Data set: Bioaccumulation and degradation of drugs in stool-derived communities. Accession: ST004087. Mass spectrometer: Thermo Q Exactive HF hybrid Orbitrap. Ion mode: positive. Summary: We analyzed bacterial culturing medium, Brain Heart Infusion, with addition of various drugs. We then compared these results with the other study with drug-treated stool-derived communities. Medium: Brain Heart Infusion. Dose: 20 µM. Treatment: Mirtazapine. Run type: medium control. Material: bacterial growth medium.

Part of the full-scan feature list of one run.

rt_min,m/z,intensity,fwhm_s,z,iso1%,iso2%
0.34,336.8027,2.8e6,2,-,-,-
0.34,233.9148,2.8e6,1,-,-,-
0.34,464.7226,2.8e6,1,1,17,21
0.34,142.9620,2.8e6,2,1,13,-
0.34,116.1071,2.5e6,1,-,-,-
0.34,235.9130,2.3e6,1,-,-,-
0.34,140.9618,2.1e6,2,-,-,-
0.34,210.1965,1.9e6,1,-,-,-
0.34,72.0813,1.9e6,13,-,-,-
0.34,142.9591,1.7e6,2,-,-,-
0.34,159.1492,1.6e6,1,-,-,-
0.34,286.8915,1.4e6,2,-,-,-
0.34,366.7981,1.3e6,1,-,-,-
0.34,88.0761,1.3e6,2,-,-,-
0.34,144.1384,1.2e6,1,-,-,-
0.34,145.9793,1.2e6,1,-,-,-
0.34,141.1387,1.1e6,1,-,-,-
0.34,95.9738,9.6e5,2,-,-,-
0.34,115.1231,9.5e5,1,-,-,-
0.34,100.9325,8.9e5,2,-,-,-
0.34,146.9735,7.4e5,1,-,-,-
0.34,141.9520,7.1e5,2,-,-,-
0.34,462.7272,6.6e5,2,1,48,-
0.34,141.9533,6.4e5,2,-,-,-
0.34,147.9774,6.3e5,1,-,-,-
0.34,314.8497,5.5e5,2,-,-,-
0.34,116.0819,5.1e5,1,-,-,-
0.34,368.7935,5.1e5,1,-,-,-
0.34,141.9896,4.9e5,1,-,-,-
0.34,163.9906,4.9e5,2,-,-,-
0.34,147.0129,4.3e5,1,-,-,-
0.34,338.8033,4.3e5,1,-,-,-
0.34,125.1074,4.2e5,2,-,-,-
0.34,112.9670,3.2e5,1,-,-,-
0.34,285.8935,4.0e6,2,-,-,-
0.34,143.9591,3.2e6,3,-,-,-
0.34,118.0653,3.1e6,7,1,9,-
0.34,180.1595,2.1e6,12,-,-,-
0.34,131.9744,1.9e6,2,-,-,-
0.34,505.7493,1.7e6,2,-,-,-
0.34,223.9884,1.6e6,13,-,-,-
0.34,72.9376,1.5e6,2,-,-,-
0.34,111.9686,1.5e6,2,-,-,-
0.34,307.8996,1.4e6,2,-,-,-
0.34,364.7976,1.4e6,2,-,-,-
0.34,145.9544,1.3e6,2,-,-,-
0.34,128.9509,1.0e6,4,-,-,-
0.34,291.8846,8.9e5,2,-,-,-
0.34,116.9721,7.6e5,2,-,-,-
0.34,130.9665,7.1e5,3,-,-,-
0.34,212.0740,7.0e5,2,-,-,-
0.34,148.0604,6.9e5,7,-,-,-
0.34,98.9617,5.8e5,3,-,-,-
0.34,334.8074,5.5e5,1,-,-,-
0.34,96.9615,5.0e5,2,-,-,-
0.34,210.0584,4.8e5,3,-,-,-
0.34,114.9565,4.7e5,1,-,-,-
0.34,163.9650,4.4e5,2,-,-,-
0.34,309.8951,4.3e5,1,-,-,-
0.34,362.8024,4.3e5,1,-,-,-
0.34,114.9644,4.1e5,2,-,-,-
0.34,384.8086,4.0e5,1,-,-,-
0.34,112.9562,4.0e5,2,-,-,-
0.34,136.0216,3.9e5,5,-,-,-
0.34,304.9026,3.8e5,2,-,-,-
0.34,623.6845,3.7e5,2,-,-,-
0.34,71.9714,3.3e5,2,-,-,-
0.35,140.9958,2.8e6,6,-,-,-
0.35,141.9833,2.0e6,6,-,-,-
0.35,405.8243,1.5e6,3,-,-,-
0.35,107.0706,1.2e6,13,-,-,-
0.35,142.9912,1.1e6,5,-,-,-
0.35,327.9182,1.1e6,3,-,-,-
0.35,332.9111,1.0e6,3,-,-,-
0.35,400.8451,7.3e5,3,-,-,-
0.35,129.9587,6.9e5,6,-,-,-
0.35,202.9961,4.5e5,5,-,-,-
0.35,313.9287,4.3e5,3,-,-,-
0.35,185.9832,4.0e5,6,-,-,-
0.36,326.9202,2.8e6,3,-,-,-
0.36,166.0975,1.8e6,3,-,-,-
0.36,536.1658,1.2e6,2,1,39,-
0.36,199.1886,1.0e6,13,-,-,-
0.36,433.8193,1.0e6,3,-,-,-
0.36,137.0000,7.8e5,6,-,-,-
0.36,377.8294,5.4e5,3,-,-,-
0.36,202.1227,4.8e5,13,-,-,-
0.36,177.9798,4.7e5,3,-,-,-
0.36,708.5116,4.7e5,2,1,63,-
0.36,197.0009,4.0e5,4,-,-,-
0.36,70.0656,3.6e5,5,-,-,-
0.36,302.9160,3.2e5,2,-,-,-
0.36,169.9773,1.0e6,7,-,-,-
0.36,327.0082,6.2e5,12,-,-,-
0.36,314.1469,4.1e5,4,-,-,-
0.36,419.3155,3.3e5,4,-,-,-
0.37,279.1592,6.4e5,4,-,-,-
0.37,207.1242,5.9e5,3,-,-,-
0.37,125.9724,4.0e5,5,-,-,-
0.37,218.1540,3.7e5,5,-,-,-
0.38,125.0711,2.0e6,3,1,7,-
0.38,385.2457,7.7e5,2,-,-,-
0.38,355.8762,7.0e5,3,-,-,-
0.38,358.2013,6.6e5,2,-,-,-
0.38,537.5352,3.9e5,4,-,-,-
0.38,87.0445,2.3e6,2,-,-,-
0.38,338.3418,1.8e6,2,-,-,-
0.38,205.1435,1.6e6,2,-,-,-
0.38,313.1436,1.4e6,13,-,-,-
0.38,680.4804,5.5e5,4,-,-,-
0.38,660.5777,5.0e5,2,-,-,-
0.38,182.9977,3.8e5,6,-,-,-
0.39,381.2976,4.0e6,1,-,-,-
0.39,179.1543,2.2e6,2,-,-,-
0.39,213.1387,2.0e6,2,-,-,-
0.39,163.0754,9.7e5,2,-,-,-
0.39,177.1122,8.6e5,2,-,-,-
0.39,220.1696,8.6e5,2,-,-,-
0.39,304.2020,6.9e5,2,-,-,-
0.39,421.2509,4.9e5,2,-,-,-
0.39,384.3473,4.9e5,4,-,-,-
0.39,322.1860,4.0e5,2,-,-,-
0.39,220.1333,3.7e5,2,-,-,-
0.40,559.1654,3.8e6,2,1,28,15
0.40,600.1919,3.2e6,2,1,35,29
0.40,454.2618,2.5e6,2,-,-,-
0.40,130.0500,2.0e6,2,-,-,-
0.40,472.2360,1.9e6,2,-,-,-
0.40,500.2671,1.9e6,2,-,-,-
0.40,248.1478,1.7e6,2,2,28,-
0.40,359.3157,1.7e6,2,-,-,-
0.40,239.1278,1.5e6,2,-,-,-
0.40,178.1227,1.1e6,2,-,-,-
0.40,147.1128,8.5e5,5,-,-,-
0.40,217.1071,7.7e5,2,-,-,-
0.40,64.0163,7.4e5,3,-,-,-
0.40,165.1387,7.0e5,2,-,-,-
0.40,393.2198,5.6e5,2,-,-,-
0.40,228.0075,5.4e5,6,-,-,-
0.40,598.1965,5.1e5,2,-,-,-
0.40,557.1697,4.4e5,2,-,-,-
0.40,341.3051,3.2e5,2,-,-,-
0.40,531.1340,3.9e6,2,1,30,14
0.40,572.1605,3.8e6,2,1,27,24
0.40,331.2843,3.2e6,2,1,23,-
0.40,222.1853,3.1e6,3,-,-,-
0.40,172.9564,2.9e6,2,-,-,-
0.40,234.1321,2.5e6,2,2,32,-
0.40,426.2302,2.0e6,2,1,32,-
0.40,250.1647,1.4e6,2,-,-,-
0.40,135.0918,1.4e6,3,-,-,-
0.40,226.0121,1.2e6,6,-,-,-
0.40,188.0005,1.0e6,2,-,-,-
0.40,174.9534,9.8e5,2,-,-,-
0.40,175.1190,8.6e5,6,-,-,-
0.40,151.1230,8.3e5,2,-,-,-
0.40,213.9830,7.5e5,2,-,-,-
0.40,376.3421,7.5e5,2,-,-,-
0.40,313.2737,7.1e5,3,-,-,-
0.40,199.9752,6.6e5,2,-,-,-
0.40,239.2369,6.2e5,2,-,-,-
0.40,529.1388,4.9e5,2,-,-,-
0.40,341.9238,4.2e5,13,-,-,-
0.40,131.9299,3.4e5,2,-,-,-
0.41,373.2950,3.2e6,2,-,-,-
0.41,345.2637,3.2e6,1,-,-,-
0.41,355.2843,3.1e6,2,-,-,-
0.41,348.3108,1.4e6,2,-,-,-
0.41,207.0863,1.2e6,2,-,-,-
0.41,150.0914,9.3e5,3,-,-,-
0.41,262.0744,7.1e5,2,-,-,-
0.41,252.1497,6.1e5,3,-,-,-
0.41,570.1651,5.2e5,2,-,-,-
0.41,272.1858,3.9e5,2,-,-,-
0.42,119.0857,3.7e6,2,-,-,-
0.42,149.1173,3.1e6,1,-,-,-
0.42,73.0653,1.5e6,2,-,-,-
0.42,229.1336,1.3e6,2,-,-,-
0.42,473.2647,1.2e6,2,-,-,-
0.42,164.1071,1.1e6,3,-,-,-
0.42,91.0546,1.1e6,2,-,-,-
0.42,306.2175,7.4e5,2,-,-,-
0.42,228.1958,6.8e5,3,-,-,-
0.42,186.1489,5.2e5,3,-,-,-
0.42,168.0655,4.0e5,2,-,-,-
0.42,392.2279,3.8e5,2,-,-,-
0.42,299.2330,3.5e5,2,-,-,-
0.42,138.0914,3.4e6,2,-,-,-
0.42,184.1332,1.8e6,2,-,-,-
0.42,218.1176,1.5e6,2,-,-,-
0.42,146.0601,1.2e6,1,-,-,-
0.42,97.0651,1.2e6,2,-,-,-
0.42,166.1227,9.7e5,2,-,-,-
0.42,450.3795,9.6e5,1,-,-,-
0.42,183.9850,8.4e5,5,-,-,-
0.42,242.2841,8.3e5,1,-,-,-
0.42,315.1913,7.5e5,1,-,-,-
0.42,148.0757,7.5e5,2,-,-,-
0.42,243.1492,7.5e5,1,-,-,-
0.42,115.0755,7.2e5,2,-,-,-
0.42,236.1282,6.9e5,2,-,-,-
0.42,235.0865,6.5e5,1,-,-,-
0.42,116.1072,6.3e5,2,-,-,-
0.42,242.1386,6.1e5,4,-,-,-
0.42,183.1016,5.8e5,1,-,-,-
0.42,251.1854,5.4e5,3,-,-,-
0.42,240.1231,5.1e5,7,-,-,-
0.42,95.0859,5.0e5,4,-,-,-
0.42,322.2125,4.9e5,2,-,-,-
0.42,101.0600,4.8e5,4,-,-,-
0.42,162.0913,4.7e5,2,-,-,-
0.42,99.0443,4.7e5,3,-,-,-
0.42,200.1645,4.5e5,2,-,-,-
0.42,194.0812,4.5e5,2,-,-,-
0.42,206.0812,4.4e5,3,-,-,-
0.42,246.1125,3.4e5,2,-,-,-
0.43,97.9691,4.4e6,3,-,-,-
0.43,200.9958,4.3e6,12,-,-,-
0.43,193.1700,4.0e6,1,-,-,-
0.43,181.1335,3.9e6,1,-,-,-
0.43,231.1124,3.7e6,2,1,17,-
0.43,213.1597,3.3e6,2,-,-,-
0.43,227.1754,3.3e6,1,-,-,-
0.43,111.0205,3.1e6,6,-,-,-
0.43,210.1125,3.1e6,5,-,-,-
0.43,110.5221,2.9e6,2,-,-,-
0.43,326.9201,2.9e6,2,-,-,-
0.43,207.1856,2.8e6,1,-,-,-
0.43,224.0117,2.8e6,6,-,-,-
0.43,116.1436,2.6e6,2,-,-,-
0.43,430.2007,2.5e6,2,-,-,-
0.43,181.9883,2.4e6,7,-,-,-
0.43,359.8186,2.3e6,2,-,-,-
0.43,368.1269,2.2e6,1,-,-,-
0.43,393.1220,2.1e6,2,1,20,-
0.43,207.1129,2.1e6,2,-,-,-
0.43,138.0550,1.8e6,7,-,-,-
0.43,261.1599,1.8e6,2,1,29,-
0.43,422.3478,1.8e6,1,-,-,-
0.43,135.1017,1.8e6,3,-,-,-
0.43,285.8934,1.8e6,2,-,-,-
0.43,274.2740,1.8e6,1,-,-,-
0.43,95.0607,1.8e6,1,-,-,-
0.43,193.1336,1.7e6,2,-,-,-
0.43,170.1175,1.7e6,2,-,-,-
0.43,354.1113,1.7e6,2,-,-,-
0.43,179.1179,1.6e6,3,-,-,-
0.43,356.2545,1.6e6,2,-,-,-
0.43,178.0863,1.5e6,3,-,-,-
0.43,342.1813,1.4e6,2,-,-,-
0.43,230.1176,1.4e6,2,-,-,-
0.43,120.0446,1.4e6,4,-,-,-
0.43,241.1698,1.3e6,1,-,-,-
0.43,195.1494,1.3e6,2,-,-,-
0.43,433.8191,1.3e6,2,-,-,-
0.43,267.1703,1.2e6,2,-,-,-
0.43,405.8242,1.2e6,2,-,-,-
0.43,246.8622,1.2e6,2,-,-,-
0.43,219.1128,1.2e6,2,-,-,-
0.43,112.0182,1.2e6,6,-,-,-
0.43,196.0969,1.2e6,7,-,-,-
0.43,168.1020,1.2e6,8,-,-,-
0.43,253.1547,1.2e6,2,-,-,-
0.43,209.1285,1.2e6,9,-,-,-
0.43,130.1591,1.2e6,1,-,-,-
0.43,182.1176,1.1e6,4,-,-,-
0.43,140.0706,1.1e6,3,-,-,-
0.43,241.0970,1.1e6,1,-,-,-
0.43,227.1542,1.1e6,1,-,-,-
0.43,120.0809,1.0e6,10,-,-,-
0.43,327.9182,9.5e5,2,-,-,-
0.43,65.0061,9.3e5,3,-,-,-
0.43,317.2075,9.1e5,1,-,-,-
0.43,183.1492,9.1e5,2,-,-,-
0.43,194.1176,9.0e5,3,-,-,-
0.43,182.9767,8.9e5,7,-,-,-
0.43,223.1442,8.9e5,2,-,-,-
0.43,303.9041,8.6e5,2,-,-,-
0.43,350.1001,8.6e5,2,-,-,-
0.43,208.0968,8.3e5,2,-,-,-
0.43,505.7494,8.3e5,2,-,-,-
0.43,215.1178,8.0e5,1,-,-,-
0.43,418.2335,8.0e5,1,-,-,-
0.43,196.0479,7.8e5,2,-,-,-
0.43,201.1022,7.7e5,2,-,-,-
0.43,278.1596,7.6e5,1,-,-,-
0.43,191.1178,7.5e5,3,-,-,-
0.43,77.9992,7.5e5,1,-,-,-
0.43,219.1745,7.3e5,2,-,-,-
0.43,160.0969,7.3e5,2,-,-,-
0.43,336.2015,7.3e5,4,-,-,-
0.43,212.1413,7.0e5,2,-,-,-
0.43,109.5218,6.4e5,1,-,-,-
0.43,169.0859,6.4e5,2,-,-,-
0.43,324.2017,6.3e5,1,-,-,-
0.43,98.0139,6.3e5,1,-,-,-
0.43,175.0866,6.2e5,3,-,-,-
0.43,179.0815,6.2e5,2,-,-,-
0.43,340.1661,6.2e5,1,-,-,-
0.43,280.1445,6.2e5,2,-,-,-
0.43,290.1597,6.1e5,1,-,-,-
0.43,221.1284,6.0e5,2,-,-,-
0.43,224.1281,6.0e5,6,-,-,-
0.43,364.7979,5.9e5,2,-,-,-
0.43,205.0172,5.8e5,2,-,-,-
0.43,200.1071,5.7e5,1,-,-,-
0.43,407.8246,5.7e5,2,-,-,-
0.43,172.1332,5.6e5,3,-,-,-
0.43,193.0973,5.3e5,9,-,-,-
0.43,237.1599,5.1e5,1,-,-,-
0.43,107.5175,5.1e5,2,-,-,-
0.43,182.9410,5.1e5,3,-,-,-
0.43,384.2127,5.0e5,2,-,-,-
0.43,186.0913,4.9e5,2,-,-,-
0.43,257.1285,4.9e5,2,-,-,-
0.43,141.0659,4.9e5,2,-,-,-
0.43,183.0322,4.8e5,4,-,-,-
0.43,154.1227,4.8e5,2,-,-,-
0.43,218.1022,4.7e5,2,-,-,-
0.43,222.1124,4.5e5,4,-,-,-
0.43,200.0918,4.4e5,1,-,-,-
0.43,190.0709,4.4e5,2,-,-,-
0.43,235.1076,4.4e5,2,-,-,-
0.43,283.1651,4.2e5,2,-,-,-
0.43,336.8028,4.0e5,3,-,-,-
0.43,234.1125,4.0e5,2,-,-,-
0.43,117.0912,3.9e5,3,-,-,-
0.43,233.1285,3.6e5,3,-,-,-
0.43,259.1442,3.5e5,1,-,-,-
0.43,355.8763,3.3e5,3,-,-,-
0.43,92.0373,3.2e5,12,-,-,-
0.44,453.3073,1.6e6,2,-,-,-
0.44,166.0975,1.5e6,3,-,-,-
0.44,196.1333,1.2e6,3,-,-,-
0.44,190.0861,9.4e5,2,-,-,-
0.44,332.9111,9.4e5,2,-,-,-
0.44,61.2815,9.2e5,2,-,-,-
0.44,532.0104,9.1e5,1,-,-,-
0.44,301.2121,8.9e5,2,-,-,-
0.44,136.0758,8.7e5,3,-,-,-
0.44,247.1437,8.6e5,2,-,-,-
0.44,311.0688,8.4e5,2,-,-,-
0.44,83.0608,7.9e5,3,-,-,-
0.44,122.0602,7.3e5,2,-,-,-
0.44,88.0761,7.1e5,6,-,-,-
0.44,252.1708,6.5e5,2,-,-,-
0.44,286.8920,6.5e5,2,-,-,-
0.44,400.8453,6.0e5,2,-,-,-
0.44,61.2825,6.0e5,2,-,-,-
0.44,318.7921,5.7e5,2,-,-,-
0.44,307.8999,5.1e5,2,-,-,-
0.44,169.1336,5.0e5,2,-,-,-
0.44,176.0706,5.0e5,2,-,-,-
0.44,205.0972,4.9e5,2,-,-,-
0.44,195.1227,4.3e5,5,-,-,-
0.44,94.0655,4.0e5,3,-,-,-
0.44,188.0920,3.3e5,5,-,-,-
0.44,170.0635,3.2e5,4,-,-,-
0.44,183.1128,3.6e6,7,-,-,-
0.44,386.0801,2.6e6,4,1,22,-
0.44,164.0706,2.6e6,7,-,-,-
0.44,158.0812,1.6e6,8,-,-,-
0.44,170.0812,7.3e5,8,-,-,-
0.44,146.0812,7.2e5,2,-,-,-
0.44,186.1125,6.7e5,4,-,-,-
0.44,169.0608,6.5e5,2,-,-,-
0.44,427.1065,5.9e5,4,-,-,-
0.44,177.1023,5.2e5,9,-,-,-
0.44,161.0710,5.0e5,8,-,-,-
0.44,324.0640,4.2e5,2,-,-,-
0.44,187.1078,3.9e5,7,-,-,-
0.45,370.0519,1.9e6,3,-,-,-
0.45,130.0864,9.1e5,9,-,-,-
0.45,311.1965,7.8e5,2,-,-,-
0.45,160.0757,7.4e5,3,-,-,-
0.45,384.0642,5.9e5,2,-,-,-
0.45,107.0528,5.6e5,4,-,-,-
0.45,127.0867,5.5e5,3,-,-,-
0.45,91.0216,5.1e5,4,-,-,-
0.45,189.1023,4.1e5,4,-,-,-
0.45,267.1106,3.7e5,6,-,-,-
0.45,124.0395,3.5e5,8,-,-,-
0.45,515.9822,3.3e5,2,-,-,-
0.45,174.0761,3.2e5,7,-,-,-
0.45,151.0866,1.9e6,8,-,-,-
0.45,108.0810,1.7e6,2,-,-,-
0.45,124.0758,1.6e6,4,-,-,-
0.45,133.0761,1.5e6,2,-,-,-
0.45,192.1132,9.6e5,7,-,-,-
0.45,126.0551,5.8e5,5,-,-,-
0.45,326.0468,4.4e5,3,-,-,-
0.45,107.0329,4.4e5,4,-,-,-
0.46,90.0553,1.7e6,15,-,-,-
0.46,188.0741,1.5e6,7,-,-,-
0.46,300.1708,9.3e5,3,-,-,-
0.46,201.9911,8.7e5,5,-,-,-
0.46,318.8866,6.8e5,4,-,-,-
0.46,286.1550,6.5e5,3,-,-,-
0.46,268.0505,5.7e5,3,-,-,-
0.46,680.4804,3.5e5,7,-,-,-
